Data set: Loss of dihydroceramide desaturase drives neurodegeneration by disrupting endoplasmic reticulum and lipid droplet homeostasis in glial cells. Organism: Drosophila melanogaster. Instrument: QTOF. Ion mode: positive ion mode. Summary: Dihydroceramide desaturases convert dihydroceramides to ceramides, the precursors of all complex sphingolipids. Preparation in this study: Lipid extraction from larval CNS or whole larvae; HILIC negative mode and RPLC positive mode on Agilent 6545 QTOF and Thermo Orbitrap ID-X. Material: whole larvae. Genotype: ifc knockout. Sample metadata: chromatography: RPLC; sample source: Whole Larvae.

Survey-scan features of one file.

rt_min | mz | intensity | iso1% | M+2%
17.92 | 613.481 | 5.3e4 | 44 | 9
17.92 | 629.454 | 3.3e4 | 40 | 15
17.92 | 608.525 | 2.4e4 | 47 | -
18.20 | 540.535 | 3.4e4 | 37 | 8
18.20 | 537.535 | 1.0e4 | - | -
18.21 | 562.517 | 3.9e4 | 38 | 10
18.22 | 638.655 | 1.5e4 | 47 | 12
18.22 | 572.488 | 1.4e4 | 32 | 10
18.24 | 577.444 | 1.1e4 | 37 | 11
18.30 | 788.617 | 5.1e4 | 48 | 14
18.34 | 603.459 | 1.2e4 | 40 | 10
18.35 | 598.504 | 1.4e4 | 41 | 11
18.35 | 619.434 | 1.1e4 | 41 | 14
18.46 | 624.520 | 1.4e4 | 42 | 10
18.46 | 629.475 | 1.1e4 | 42 | 14
18.62 | 685.436 | 8.4e4 | 44 | 11
18.62 | 701.410 | 3.7e4 | 46 | -
18.62 | 707.491 | 3.7e4 | 51 | 14
18.62 | 721.507 | 3.6e4 | 67 | 23
18.62 | 746.569 | 2.1e4 | 46 | 13
18.63 | 750.560 | 4.5e5 | 54 | 14
18.63 | 663.455 | 2.4e5 | 42 | 10
18.63 | 680.481 | 6.8e4 | 46 | 11
18.63 | 736.543 | 5.1e4 | 52 | 13
18.64 | 764.575 | 1.1e6 | 51 | 14
18.65 | 1251.926 | 1.1e4 | 84 | 40
18.66 | 589.481 | 8.8e4 | 36 | 8
18.66 | 584.525 | 4.5e4 | 37 | 8
18.66 | 605.454 | 2.9e4 | 38 | 14
18.76 | 615.496 | 6.4e4 | 40 | 9
18.76 | 610.541 | 3.4e4 | 40 | 11
18.76 | 631.470 | 3.0e4 | 40 | 17
18.96 | 641.511 | 1.4e4 | 45 | 11
19.29 | 666.687 | 2.0e4 | 44 | 12
19.29 | 565.567 | 1.5e4 | 42 | 11
19.37 | 626.536 | 1.7e4 | 39 | 14
19.37 | 631.491 | 1.2e4 | 49 | 11
19.61 | 617.512 | 4.1e4 | 39 | 9
19.62 | 633.486 | 1.9e4 | 43 | 17
19.62 | 612.556 | 1.8e4 | 43 | 10
